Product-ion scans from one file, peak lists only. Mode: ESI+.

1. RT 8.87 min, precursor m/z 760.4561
'105.0719' '100'
'133.0888' '48'
'357.2139' '42'
'760.4634' '39'
'514.0093' '37'
'294.1866' '30'
'219.1421' '28'
'121.0675' '27'
'582.3463' '26'
'102.0710' '25'
'124.0837' '25'
'127.0783' '23'
'307.8643' '22'
'106.0754' '22'

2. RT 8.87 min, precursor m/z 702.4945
'702.5027' '100'
'702.4943' '52'
'702.4985' '42'
'227.2037' '30'
'227.2061' '19'
'227.2013' '19'
'685.4723' '9'
'101.0613' '8'
'133.0906' '7'
'228.2076' '6'
'133.0870' '6'
'686.4780' '6'
'101.0645' '6'
'685.4805' '5'

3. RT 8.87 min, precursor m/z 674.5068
'674.5029' '100'
'674.5070' '85'
'113.1339' '42'
'133.0833' '40'
'674.5151' '36'
'152.0723' '27'
'109.0764' '26'
'655.2341' '26'
'590.3782' '25'
'592.3111' '24'
'674.5110' '23'
'279.2329' '22'
'657.4770' '22'
'177.1168' '21'

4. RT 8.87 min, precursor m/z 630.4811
'630.4819' '100'
'630.4859' '73'
'630.4739' '46'
'630.4899' '44'
'117.0911' '25'
'613.4530' '19'
'177.1126' '18'
'133.0906' '17'
'123.1192' '16'
'201.1608' '15'
'630.4779' '15'
'613.4491' '14'
'540.2828' '12'
'310.1950' '12'

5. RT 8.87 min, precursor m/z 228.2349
'228.2339' '100'
'228.2363' '97'
'228.2387' '33'
'102.0902' '6'
'156.1369' '6'
'114.0941' '5'
'102.0934' '4'
'226.2258' '4'
'209.1961' '4'

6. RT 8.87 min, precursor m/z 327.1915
'161.1025' '100'
'101.0216' '56'
'122.0973' '53'
'123.1017' '48'
'112.0875' '44'
'285.1526' '44'
'263.1317' '37'
'162.1029' '19'

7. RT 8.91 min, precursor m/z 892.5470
'105.0703' '100'
'892.5435' '87'
'892.5482' '69'
'892.5388' '64'
'133.0870' '57'
'892.5341' '55'
'133.0888' '46'
'105.0719' '40'
'147.0861' '39'
'147.0823' '37'
'177.1147' '35'
'892.5529' '34'
'105.0752' '34'
'103.0777' '25'

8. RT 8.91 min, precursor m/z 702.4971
'702.4985' '100'
'133.0870' '76'
'702.5069' '71'
'702.4943' '48'
'702.5027' '31'
'177.1126' '26'
'702.4901' '20'
'265.1658' '17'
'134.0915' '17'
'228.2052' '17'
'467.2927' '17'
'227.2037' '15'
'492.3660' '14'
'143.1097' '13'

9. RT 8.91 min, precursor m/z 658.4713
'658.4741' '100'
'658.4660' '40'
'227.2013' '21'
'641.4449' '17'
'133.0888' '12'
'227.2061' '11'
'117.0894' '10'
'641.4609' '9'
'177.1210' '8'
'606.0312' '7'
'228.2148' '7'
'227.1966' '6'
'656.5089' '6'
'656.3348' '5'

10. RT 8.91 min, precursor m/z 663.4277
'663.4225' '100'
'663.4306' '94'
'663.4347' '50'
'663.4265' '25'
'133.0870' '18'
'131.0023' '17'
'122.0781' '16'
'647.4543' '15'
'564.0616' '15'
'589.2499' '14'
'99.0459' '14'
'554.1300' '13'
'572.1748' '13'
'185.1363' '12'

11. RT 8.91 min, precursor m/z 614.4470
'614.4476' '100'
'614.4515' '95'
'227.2037' '59'
'227.2013' '43'
'614.4554' '35'
'597.4296' '29'
'597.4180' '26'
'614.4437' '17'
'133.0870' '17'
'133.0851' '14'
'599.4243' '14'
'227.2085' '14'
'95.0884' '13'
'133.0888' '12'

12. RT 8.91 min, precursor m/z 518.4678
'518.4687' '100'
'518.4723' '79'
'518.4651' '48'
'211.1848' '9'
'211.1710' '8'
'198.1487' '7'
'198.1509' '7'
'211.1894' '7'
'302.1460' '6'
'211.1825' '6'
'212.1849' '5'
'98.0842' '5'
'104.1071' '4'
'197.1667' '4'

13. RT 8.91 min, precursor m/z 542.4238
'542.4301' '100'
'525.4075' '99'
'542.4264' '91'
'525.4003' '79'
'371.2309' '78'
'526.3063' '70'
'525.4039' '61'
'525.3967' '54'
'525.3931' '39'
'526.4078' '36'
'133.9763' '33'
'109.1012' '31'
'479.2042' '30'
'525.4148' '30'

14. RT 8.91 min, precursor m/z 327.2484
'185.0310' '100'
'282.2434' '75'
'246.0488' '74'
'116.0486' '70'
'185.0267' '62'
'245.2290' '59'
'152.0470' '58'
'104.0636' '40'

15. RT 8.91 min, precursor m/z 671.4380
'105.0703' '100'
'386.0112' '75'
'124.0837' '74'
'371.9955' '74'
'355.2156' '72'
'374.2452' '71'
'338.2152' '64'
'450.2848' '57'
'417.2826' '54'
'339.2244' '52'
'397.7670' '51'
'567.3956' '49'
'294.7045' '48'
'329.7307' '48'

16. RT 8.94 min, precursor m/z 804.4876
'133.0888' '100'
'804.4954' '88'
'804.4909' '53'
'804.4820' '52'
'105.0719' '41'
'133.0870' '41'
'363.9113' '32'
'804.4865' '30'
'101.0629' '30'
'134.0915' '27'
'147.0804' '24'
'458.9338' '23'
'118.0523' '23'
'105.0914' '21'

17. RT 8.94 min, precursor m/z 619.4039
'619.4010' '100'
'133.0888' '64'
'617.4753' '46'
'619.3970' '46'
'619.4049' '33'
'437.2160' '30'
'490.3169' '30'
'619.4088' '27'
'559.0474' '27'
'111.0826' '26'
'107.0509' '26'
'562.0555' '24'
'596.0823' '22'
'191.1096' '22'

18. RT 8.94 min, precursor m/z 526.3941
'227.2037' '100'
'509.3695' '87'
'526.3969' '57'
'227.2061' '47'
'227.2013' '46'
'509.3659' '39'
'526.4005' '38'
'509.3802' '35'
'526.3932' '34'
'95.0868' '28'
'208.9471' '24'
'510.3829' '20'
'227.2085' '19'
'510.3793' '18'

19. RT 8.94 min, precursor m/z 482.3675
'227.2037' '100'
'227.2061' '44'
'228.2076' '42'
'482.3677' '29'
'227.1989' '22'
'133.0870' '21'
'465.3373' '20'
'96.0446' '18'
'482.3712' '16'
'227.2132' '15'
'121.0658' '14'
'133.0888' '14'
'330.1383' '13'
'446.1764' '12'

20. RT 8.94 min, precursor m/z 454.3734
'437.3548' '100'
'177.1168' '59'
'333.1427' '41'
'437.3482' '38'
'154.9367' '35'
'333.1456' '30'
'437.3515' '28'
'100.9914' '26'
'283.1734' '25'
'333.1514' '24'
'285.1126' '24'
'351.1559' '20'
'136.9244' '20'
'287.2593' '20'

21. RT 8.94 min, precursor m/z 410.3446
'239.1523' '100'
'393.3167' '95'
'393.3261' '80'
'393.3199' '74'
'393.3293' '64'
'393.3230' '62'
'394.3265' '61'
'394.3234' '51'
'177.1105' '42'
'133.0888' '41'
'135.1017' '36'
'195.1284' '34'
'127.1478' '34'
'239.1498' '32'

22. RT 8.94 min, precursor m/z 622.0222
'622.0309' '100'
'622.0191' '29'
'622.0270' '26'
'102.0678' '22'
'622.0231' '22'
'400.2417' '15'
'597.7231' '15'
'226.0974' '14'
'567.5763' '10'
'405.6916' '5'

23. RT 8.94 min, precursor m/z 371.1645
'371.1670' '100'
'371.1639' '77'
'371.1609' '24'
'327.1989' '8'
'103.0520' '7'
'271.1382' '7'
'227.1299' '6'
'289.1157' '6'
'319.1793' '6'
'332.1369' '6'
'327.2018' '5'
'327.2047' '5'
'335.2921' '4'
'241.0917' '1'

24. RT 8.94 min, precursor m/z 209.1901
'209.1916' '100'
'209.1939' '88'
'111.0826' '55'
'111.0809' '49'
'97.0648' '11'
'97.0679' '7'
'95.0868' '7'
'95.0514' '6'
'97.0664' '5'
'107.0853' '5'
'97.0695' '3'
'95.0853' '3'
'124.0890' '3'
'97.1006' '3'

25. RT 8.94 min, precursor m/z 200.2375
'200.2385' '100'
'200.2407' '46'
'116.1405' '2'
'116.1422' '2'
'114.1278' '2'
'116.1439' '1'

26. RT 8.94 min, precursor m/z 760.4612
'760.4677' '100'
'760.4634' '43'
'102.0694' '34'
'760.4590' '33'
'760.4720' '30'
'105.0703' '29'
'109.0764' '28'
'135.0742' '20'
'228.1479' '20'
'131.0693' '18'
'758.2512' '18'
'373.2126' '17'
'133.0888' '17'
'336.7376' '16'

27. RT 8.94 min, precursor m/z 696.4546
'131.1054' '100'
'124.0820' '96'
'684.9965' '89'
'103.0761' '81'
'363.2604' '79'
'393.2729' '79'
'219.1398' '77'
'452.0268' '76'
'686.8383' '69'
'133.0851' '65'
'331.2044' '64'
'518.6774' '64'
'436.6710' '63'
'254.1380' '61'

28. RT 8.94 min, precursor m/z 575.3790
'575.3772' '100'
'575.3810' '84'
'575.3848' '47'
'575.3734' '39'
'559.3838' '30'
'121.0675' '30'
'397.2219' '26'
'209.1184' '25'
'533.0709' '24'
'371.1913' '24'
'429.1286' '23'
'537.0919' '23'
'97.1100' '21'
'108.0490' '20'

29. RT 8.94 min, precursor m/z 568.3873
'559.8773' '100'
'417.2180' '80'
'357.2139' '75'
'288.8685' '72'
'208.1096' '65'
'541.3706' '62'
'547.3878' '59'
'560.3784' '56'
'392.2394' '53'
'147.0804' '51'
'304.9598' '51'
'485.2736' '51'
'144.0774' '49'
'129.0921' '43'

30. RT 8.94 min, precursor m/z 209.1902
'209.1916' '100'
'95.0853' '83'
'209.1939' '74'
'111.0809' '66'
'113.0970' '55'
'121.1040' '38'
'113.0986' '32'
'107.0885' '31'
'105.0703' '31'
'95.0868' '30'
'111.0826' '28'
'107.0869' '26'
'97.0648' '22'
'135.1164' '21'

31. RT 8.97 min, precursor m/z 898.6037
'898.6063' '100'
'133.0851' '81'
'898.6110' '79'
'133.0906' '52'
'898.6015' '41'
'124.0837' '37'
'133.0888' '37'
'147.0823' '36'
'117.0945' '32'
'898.6157' '31'
'127.1496' '31'
'133.0870' '29'
'153.0991' '27'
'898.5967' '26'

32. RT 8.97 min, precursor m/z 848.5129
'105.0719' '100'
'848.5187' '77'
'848.5141' '66'
'848.5095' '58'
'133.0888' '49'
'848.5003' '40'
'133.0870' '38'
'105.0735' '33'
'848.5233' '29'
'124.0820' '22'
'332.2233' '22'
'134.0952' '21'
'642.7343' '20'
'471.3083' '20'

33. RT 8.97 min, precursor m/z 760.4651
'760.4677' '100'
'133.0870' '58'
'760.4634' '56'
'105.0703' '47'
'177.1168' '36'
'149.0957' '29'
'541.8597' '22'
'106.0754' '21'
'709.3885' '21'
'348.9030' '20'
'177.1126' '20'
'121.0675' '20'
'129.0939' '20'
'760.4590' '19'

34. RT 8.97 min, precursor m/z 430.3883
'430.3898' '100'
'311.2981' '32'
'371.1639' '17'
'102.0949' '12'
'326.3420' '9'
'312.2971' '7'
'324.3268' '6'

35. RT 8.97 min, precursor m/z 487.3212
'407.3388' '100'
'487.3226' '84'
'424.1834' '59'
'407.3356' '56'
'487.3261' '41'
'383.1570' '41'
'406.1755' '39'
'408.3409' '37'
'167.0840' '35'
'135.1035' '30'
'298.1407' '29'
'173.0998' '29'
'365.1483' '28'
'175.1266' '27'

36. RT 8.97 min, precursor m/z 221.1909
'221.1914' '100'
'221.1938' '60'
'109.0649' '42'
'109.0665' '39'
'95.0868' '29'
'105.0703' '25'
'97.0648' '23'
'95.0899' '22'
'105.0784' '20'
'119.0917' '20'
'97.0711' '19'
'121.1040' '18'
'153.1284' '17'
'147.1187' '16'

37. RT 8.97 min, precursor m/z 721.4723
'102.0694' '100'
'177.1147' '47'
'124.0855' '41'
'161.1185' '36'
'719.4708' '33'
'284.1981' '32'
'131.0729' '30'
'703.3909' '25'
'134.0934' '19'
'129.0921' '17'
'168.1090' '17'
'719.4539' '11'
'464.1927' '11'

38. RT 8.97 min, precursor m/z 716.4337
'133.0888' '100'
'177.1147' '59'
'133.0870' '54'
'373.2462' '53'
'689.1055' '52'
'102.0678' '51'
'362.7455' '50'
'392.0172' '48'
'105.0735' '47'
'300.2043' '47'
'474.8244' '47'
'312.8754' '46'
'398.0192' '46'
'516.3336' '44'

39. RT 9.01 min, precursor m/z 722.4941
'722.5046' '100'
'405.0266' '65'
'133.0906' '61'
'455.5378' '59'
'446.3065' '58'
'607.1443' '51'
'586.8740' '43'
'113.0247' '42'
'137.1094' '35'
'615.3959' '31'
'691.4222' '29'
'722.4962' '29'
'706.4789' '28'
'296.2093' '27'

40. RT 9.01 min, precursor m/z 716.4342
'133.0888' '100'
'716.4348' '73'
'102.0678' '70'
'105.0719' '69'
'105.0703' '69'
'133.0870' '60'
'716.4391' '53'
'716.4306' '34'
'102.0646' '32'
'103.0777' '32'
'118.0506' '32'
'133.0906' '29'
'427.5195' '28'
'177.1126' '26'

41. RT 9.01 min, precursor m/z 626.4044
'133.0888' '100'
'367.0289' '81'
'433.0856' '76'
'396.4884' '64'
'414.8812' '63'
'428.2648' '61'
'427.2810' '59'
'418.2871' '58'
'583.7734' '58'
'168.1069' '57'
'353.9034' '55'
'278.6892' '54'
'280.1765' '54'
'447.8001' '54'

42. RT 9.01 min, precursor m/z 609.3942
'133.0870' '100'
'133.0888' '77'
'102.0678' '69'
'459.2622' '60'
'328.2002' '55'
'101.0613' '52'
'124.0802' '48'
'596.6496' '47'
'101.0597' '46'
'377.2410' '44'
'349.9517' '44'
'360.2308' '40'
'102.0694' '39'
'197.1312' '39'

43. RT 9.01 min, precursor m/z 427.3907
'324.3297' '100'
'324.3325' '32'
'325.3322' '21'
'324.3268' '17'
'325.3293' '8'
'325.3379' '5'
'427.3888' '5'

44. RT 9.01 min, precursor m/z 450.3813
'145.1225' '100'
'145.1263' '61'
'419.1861' '23'
'331.1872' '22'
'145.1206' '21'
'145.1244' '21'
'146.1256' '20'
'433.3520' '19'
'450.3820' '19'
'227.1322' '19'
'289.2366' '18'
'346.1280' '17'
'144.0982' '16'
'159.0651' '15'

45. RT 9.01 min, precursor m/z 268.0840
'194.0108' '100'
'194.0152' '65'
'165.9828' '54'
'165.9808' '50'
'194.0086' '45'
'108.0046' '44'
'195.0136' '43'
'194.0130' '35'
'138.9679' '28'
'165.9849' '24'
'136.0235' '24'
'138.9716' '24'
'268.0867' '24'
'197.0136' '23'

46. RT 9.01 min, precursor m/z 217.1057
'217.1069' '100'
'217.1093' '60'
'156.9634' '19'
'175.0994' '16'
'156.9654' '15'
'100.9930' '12'
'138.9511' '10'
'130.0401' '9'

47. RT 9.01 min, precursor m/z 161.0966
'161.0985' '100'
'146.0759' '47'
'115.0531' '41'
'161.0965' '40'
'103.0569' '35'
'131.0548' '33'
'145.0673' '32'
'103.0552' '31'
'131.0475' '30'
'133.1161' '28'
'131.0493' '28'
'133.1088' '26'
'105.0719' '26'
'159.0910' '25'

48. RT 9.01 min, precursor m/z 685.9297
'133.0870' '100'
'451.5297' '44'
'402.9145' '42'
'516.7430' '42'
'101.0613' '39'
'651.9254' '38'
'375.2302' '37'
'399.2654' '37'
'288.1760' '37'
'434.7874' '36'
'289.1936' '35'
'682.9302' '35'
'282.1744' '34'
'348.2333' '34'

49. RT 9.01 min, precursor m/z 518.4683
'518.4651' '100'
'518.4759' '93'
'518.4687' '54'
'518.4723' '43'
'211.1848' '23'
'198.1531' '21'
'426.1091' '15'
'424.1899' '15'
'159.0890' '13'
'424.1802' '11'
'211.1894' '11'
'479.1938' '11'
'435.2060' '10'
'433.1184' '10'

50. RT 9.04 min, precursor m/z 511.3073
'339.2885' '100'
'339.2914' '95'
'475.2756' '41'
'429.1286' '29'
'110.1071' '25'
'327.2047' '25'
'339.2943' '25'
'339.2855' '24'
'127.0427' '23'
'105.0703' '23'
'340.3022' '23'
'339.2972' '21'
'173.0166' '21'
'422.2589' '21'

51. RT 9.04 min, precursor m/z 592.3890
'109.0764' '100'
'133.0906' '92'
'326.2192' '69'
'133.0888' '65'
'414.7910' '64'
'307.9863' '64'
'425.2647' '58'
'220.1515' '56'
'363.7304' '54'
'205.1475' '53'
'311.7890' '52'
'146.0950' '50'
'133.0870' '49'
'235.1540' '49'

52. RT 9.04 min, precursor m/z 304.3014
'304.3034' '100'
'304.2979' '33'
'304.3006' '23'
'245.1944' '14'

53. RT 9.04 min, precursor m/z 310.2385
'107.0509' '100'
'107.0526' '45'
'181.0884' '41'
'181.0863' '27'
'149.0610' '24'
'181.0927' '23'
'150.0717' '12'
'147.0804' '9'
'108.0523' '9'
'117.0688' '9'
'149.0629' '8'
'181.0905' '7'
'164.1151' '6'
'181.0820' '6'

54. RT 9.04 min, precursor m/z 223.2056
'223.2078' '100'
'111.0826' '83'
'223.2055' '58'
'139.1114' '54'
'123.0806' '40'
'111.0843' '36'
'181.1607' '36'
'95.0868' '35'
'223.2031' '35'
'140.1178' '34'
'139.1132' '29'
'139.1170' '25'
'205.2018' '24'
'118.0764' '21'

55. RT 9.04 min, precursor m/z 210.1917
'111.0826' '100'
'113.0970' '53'
'210.1939' '51'
'111.0843' '46'
'109.0665' '42'
'111.0809' '42'
'95.0514' '37'
'112.0875' '34'
'124.0978' '31'
'96.0895' '29'
'95.0853' '26'
'97.0695' '26'
'113.0953' '26'
'107.0902' '24'

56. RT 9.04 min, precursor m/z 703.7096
'133.0870' '100'
'289.1990' '93'
'488.5199' '64'
'293.7151' '61'
'480.6582' '61'
'358.7357' '59'
'531.3247' '59'
'438.5387' '58'
'701.9750' '55'
'102.0710' '53'
'168.1069' '53'
'703.7095' '51'
'383.7728' '51'
'309.7081' '50'

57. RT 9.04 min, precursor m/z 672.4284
'133.0888' '100'
'404.2605' '63'
'342.2347' '61'
'105.0752' '58'
'405.7679' '58'
'133.0906' '55'
'497.0759' '54'
'197.1312' '54'
'427.2679' '54'
'457.0467' '51'
'424.2876' '49'
'373.8845' '49'
'386.0484' '49'
'322.2158' '47'

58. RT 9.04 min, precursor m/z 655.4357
'133.0888' '100'
'118.0523' '59'
'389.7458' '53'
'103.0777' '51'
'105.0719' '50'
'177.1126' '50'
'370.2299' '47'
'96.0338' '47'
'567.8662' '45'
'175.1182' '42'
'435.6578' '41'
'292.8410' '40'
'121.0727' '40'
'357.2288' '40'

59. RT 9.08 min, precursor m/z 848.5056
'133.0888' '100'
'133.0870' '53'
'848.5141' '51'
'848.5095' '50'
'240.8317' '46'
'133.0851' '45'
'271.1876' '45'
'105.0703' '43'
'177.1210' '37'
'199.1354' '34'
'132.0716' '34'
'848.5049' '31'
'787.5532' '29'
'149.0976' '28'

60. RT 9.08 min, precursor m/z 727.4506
'371.7517' '100'
'725.6982' '81'
'430.2947' '80'
'133.0906' '79'
'384.9098' '76'
'727.4574' '74'
'220.1515' '71'
'334.2368' '68'
'453.7958' '68'
'178.1235' '66'
'133.0870' '65'
'377.7353' '62'
'727.4531' '62'
'204.1415' '58'

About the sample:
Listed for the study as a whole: Penicillium atramentosum, Vibrio cholerae O1 biovar El Tor
Mass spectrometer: timsTOF fleX
Preparation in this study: LC-TIMS-MS/MS and MALDI-TIMS-qTOF imaging on a timsTOF fleX; samples at 1 mg/mL in methanol.
Study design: Raw timsTOF fleX data were converted to open formats (mzML, imzML) with the TIMSCONVERT workflow to preserve ion mobility data. Samples include extracts from Penicillium atramentosum and Vibrio cholerae, alongside a methanol solvent control.
Method: timsTOF fleX
Data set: TIMSCONVERT Raw Data LC-TIMS-MS/MS MALDI-TIMS-qTOF-DD MAALDI-TIMS-qTOF-IMS
Keywords: timsconvert, penicillium, vibrio cholerae
Accession: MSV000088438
